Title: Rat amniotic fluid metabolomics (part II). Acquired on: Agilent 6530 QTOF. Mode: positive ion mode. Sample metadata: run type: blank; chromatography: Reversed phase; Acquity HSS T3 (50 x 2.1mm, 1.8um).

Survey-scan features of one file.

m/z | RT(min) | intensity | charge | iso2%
850.671 | 26.85 | 2.7e4 | 1 | 19
330.251 | 26.85 | 1.9e4 | 2 | -
666.604 | 26.85 | 1.4e4 | - | -
652.588 | 26.85 | 6.8e3 | - | -
839.692 | 26.85 | 3.9e3 | - | -
638.573 | 26.86 | 1.5e4 | 1 | -
705.500 | 26.86 | 7.4e3 | 1 | 19
339.290 | 26.86 | 6.1e3 | 1 | -
874.663 | 26.87 | 5.3e3 | - | -
659.503 | 26.87 | 4.7e3 | - | -
763.177 | 26.87 | 4.0e3 | - | -
603.535 | 26.88 | 2.3e4 | 1 | -
743.578 | 26.88 | 3.7e3 | 1 | -
693.543 | 26.88 | 9.9e3 | 1 | -
827.699 | 26.89 | 1.9e4 | 1 | 17
667.543 | 26.90 | 1.6e4 | 1 | 15
849.677 | 26.90 | 5.8e3 | - | -
433.325 | 26.91 | 6.8e3 | 2 | -
894.722 | 26.93 | 3.6e3 | - | -
734.645 | 26.93 | 6.9e3 | - | -
826.666 | 26.93 | 4.6e3 | - | -
144.980 | 26.93 | 3.9e3 | - | -
605.516 | 26.97 | 3.8e3 | 1 | -
911.725 | 26.99 | 3.6e3 | 1 | -
823.669 | 27.00 | 1.6e4 | 1 | 21
420.822 | 27.00 | 8.2e3 | 2 | -
823.664 | 27.01 | 1.6e4 | 1 | 20
420.320 | 27.03 | 1.5e4 | - | -
837.675 | 27.03 | 3.8e3 | - | -
816.700 | 27.03 | 3.6e3 | - | -
127.980 | 27.03 | 6.0e3 | - | -
715.553 | 27.03 | 4.8e3 | 1 | 29
656.596 | 27.04 | 8.8e3 | 1 | -
159.983 | 27.04 | 4.4e3 | - | -
710.646 | 27.05 | 7.0e3 | - | -
167.068 | 27.05 | 5.3e3 | - | -
369.352 | 27.06 | 1.2e4 | 1 | -
631.528 | 27.06 | 7.3e3 | 1 | 13
182.972 | 27.07 | 3.6e3 | - | -
944.741 | 27.08 | 6.1e3 | - | -
140.995 | 27.10 | 1.8e4 | - | -
173.962 | 27.10 | 4.7e3 | - | -
943.737 | 27.12 | 8.7e3 | - | -
174.957 | 27.13 | 1.2e4 | - | -
182.971 | 27.16 | 3.9e3 | - | -
144.977 | 27.18 | 4.0e3 | - | -
167.013 | 27.18 | 2.5e4 | - | -
834.678 | 27.18 | 5.6e3 | - | -
155.003 | 27.19 | 5.5e3 | - | -
144.980 | 27.19 | 4.6e3 | - | -
188.977 | 27.19 | 4.2e3 | - | -
158.012 | 27.20 | 6.2e3 | - | -
898.669 | 27.22 | 8.5e3 | 1 | -
751.566 | 27.22 | 4.8e3 | - | -
167.063 | 27.23 | 6.2e3 | - | -
145.955 | 27.23 | 2.2e4 | - | -
876.685 | 27.23 | 1.4e4 | 1 | 23
457.819 | 27.23 | 8.2e3 | 2 | -
142.991 | 27.23 | 7.4e3 | - | -
169.985 | 27.27 | 6.9e3 | - | -
631.529 | 27.28 | 1.7e4 | 1 | 13
657.511 | 27.28 | 3.6e3 | 1 | -
669.544 | 27.30 | 2.2e4 | 1 | -
139.987 | 27.30 | 4.0e3 | - | -
915.706 | 27.30 | 3.8e3 | - | -
176.953 | 27.32 | 7.9e3 | - | -
727.564 | 27.33 | 2.2e4 | 1 | 16
644.595 | 27.33 | 1.1e4 | 1 | 15
672.581 | 27.33 | 3.7e3 | 1 | -
852.682 | 27.36 | 3.9e3 | 1 | 27
671.572 | 27.38 | 9.0e3 | 1 | -
573.430 | 27.38 | 9.1e3 | 1 | -
127.981 | 27.38 | 5.9e3 | - | -
272.948 | 27.40 | 4.2e3 | - | -
915.709 | 27.43 | 3.9e3 | - | -
633.509 | 27.48 | 8.7e3 | 1 | 12
135.927 | 27.53 | 5.1e3 | - | -
869.721 | 27.53 | 3.8e3 | - | -
648.629 | 27.53 | 3.6e3 | 1 | -
138.973 | 27.54 | 4.2e3 | - | -
167.063 | 27.56 | 6.0e3 | - | -
727.565 | 27.58 | 1.2e4 | - | -
211.933 | 27.62 | 4.3e3 | - | -
683.524 | 27.63 | 3.8e3 | 1 | -
711.626 | 27.68 | 5.4e3 | - | -
743.560 | 27.68 | 4.1e3 | 1 | -
133.930 | 27.70 | 7.5e3 | - | -
710.645 | 27.73 | 1.0e4 | - | -
185.111 | 27.73 | 4.4e3 | - | -
696.626 | 27.74 | 3.9e3 | 1 | -
427.327 | 27.75 | 1.9e4 | - | -
711.640 | 27.75 | 6.2e3 | - | -
920.739 | 27.75 | 5.9e3 | - | -
815.701 | 27.76 | 2.7e4 | 1 | 17
837.681 | 27.77 | 1.6e4 | 1 | 17
427.829 | 27.78 | 1.0e4 | 2 | -
127.957 | 27.82 | 8.4e3 | - | -
127.981 | 27.83 | 5.2e3 | - | -
648.628 | 27.85 | 5.3e3 | 1 | 15
127.981 | 27.93 | 5.8e3 | - | -
185.111 | 27.96 | 4.4e3 | - | -
182.971 | 28.02 | 3.8e3 | - | -
628.602 | 28.05 | 7.4e3 | 1 | -
167.066 | 28.07 | 5.7e3 | - | -
684.627 | 28.07 | 5.1e3 | - | -
897.740 | 28.08 | 6.5e3 | - | -
821.663 | 28.08 | 8.9e3 | 1 | 23
701.551 | 28.08 | 3.6e3 | - | -
837.661 | 28.09 | 6.8e3 | - | -
648.558 | 28.12 | 3.7e3 | - | -
74.097 | 28.13 | 3.6e3 | - | -
127.957 | 28.13 | 8.0e3 | - | -
331.258 | 28.13 | 7.6e3 | 2 | -
185.991 | 28.16 | 3.9e3 | - | -
605.550 | 28.16 | 3.8e3 | - | -
127.981 | 28.17 | 5.8e3 | - | -
658.612 | 28.20 | 7.0e3 | - | -
92.474 | 28.21 | 4.3e3 | - | -
659.600 | 28.21 | 3.9e3 | - | -
167.063 | 28.23 | 5.7e3 | - | -
152.947 | 28.24 | 3.6e3 | - | -
445.821 | 28.26 | 3.8e3 | 2 | -
852.686 | 28.27 | 5.5e3 | 1 | -
654.618 | 28.30 | 5.9e3 | 1 | -
945.748 | 28.30 | 3.9e3 | - | -
167.064 | 28.32 | 5.7e3 | - | -
767.614 | 28.33 | 3.7e3 | - | -
882.750 | 28.33 | 3.8e3 | - | -
829.716 | 28.33 | 3.6e3 | 1 | 25
881.748 | 28.36 | 1.3e4 | - | -
188.918 | 28.38 | 7.0e3 | - | -
127.983 | 28.39 | 5.6e3 | - | -
459.329 | 28.42 | 6.5e3 | 2 | -
901.686 | 28.43 | 5.0e3 | 1 | -
878.700 | 28.45 | 1.1e4 | - | -
900.685 | 28.45 | 7.5e3 | - | -
167.064 | 28.45 | 5.6e3 | - | -
659.525 | 28.46 | 4.8e3 | 1 | -
458.827 | 28.47 | 1.0e4 | - | -
127.980 | 28.48 | 5.5e3 | - | -
671.564 | 28.49 | 1.4e4 | 1 | -
141.962 | 28.51 | 9.0e3 | - | -
933.721 | 28.51 | 4.1e3 | 1 | -
167.067 | 28.53 | 5.5e3 | - | -
673.576 | 28.53 | 7.5e3 | 1 | 13
182.973 | 28.57 | 3.7e3 | - | -
156.986 | 28.60 | 4.0e3 | - | -
685.544 | 28.62 | 4.1e3 | - | -
185.111 | 28.63 | 4.1e3 | - | -
127.966 | 28.65 | 7.7e3 | - | -
337.107 | 28.65 | 3.9e3 | - | -
167.063 | 28.66 | 5.9e3 | - | -
214.918 | 28.67 | 5.3e3 | - | -
727.565 | 28.69 | 4.4e3 | 1 | -
743.560 | 28.72 | 5.1e3 | - | -
880.989 | 28.73 | 2.2e4 | 1 | -
743.756 | 28.73 | 4.8e3 | 1 | -
727.756 | 28.73 | 4.8e3 | - | -
944.004 | 28.75 | 6.4e3 | - | -
127.982 | 28.75 | 6.1e3 | - | -
127.958 | 28.80 | 7.9e3 | - | -
167.078 | 28.81 | 5.9e3 | - | -
144.985 | 28.81 | 4.2e3 | - | -
167.075 | 28.82 | 5.9e3 | - | -
671.739 | 28.84 | 6.2e3 | - | -
186.007 | 28.86 | 3.7e3 | - | -
672.783 | 28.87 | 5.1e3 | 1 | -
188.991 | 28.96 | 3.6e3 | - | -
907.993 | 28.97 | 4.0e3 | - | -
127.982 | 28.98 | 5.7e3 | - | -
717.788 | 28.99 | 8.8e3 | - | -
718.791 | 29.04 | 4.5e3 | - | -
685.715 | 29.12 | 6.5e3 | 1 | -
613.611 | 29.14 | 6.3e3 | 1 | 14
703.746 | 29.22 | 6.6e3 | - | -
672.797 | 29.23 | 2.7e4 | 1 | 13
188.991 | 29.23 | 3.9e3 | - | -
185.128 | 29.29 | 4.3e3 | - | -
127.982 | 29.30 | 5.5e3 | - | -
127.958 | 29.32 | 7.7e3 | - | -
167.074 | 29.35 | 6.0e3 | - | -
144.986 | 29.35 | 3.8e3 | - | -
923.014 | 29.37 | 1.3e4 | - | -
909.981 | 29.38 | 3.6e3 | 1 | -
922.010 | 29.41 | 2.0e4 | - | -
605.573 | 29.42 | 3.9e3 | - | -
891.952 | 29.44 | 6.8e3 | - | -
167.075 | 29.47 | 6.3e3 | - | -
924.014 | 29.47 | 5.0e3 | 1 | -
661.705 | 29.49 | 2.4e4 | 1 | -
839.903 | 29.52 | 7.7e3 | 1 | 22
167.078 | 29.53 | 6.1e3 | - | -
127.957 | 29.63 | 7.5e3 | - | -
127.982 | 29.63 | 5.9e3 | - | -
634.689 | 29.63 | 3.7e3 | - | -
127.983 | 29.75 | 5.4e3 | - | -
647.724 | 29.84 | 4.5e3 | - | -
182.987 | 29.89 | 3.6e3 | - | -
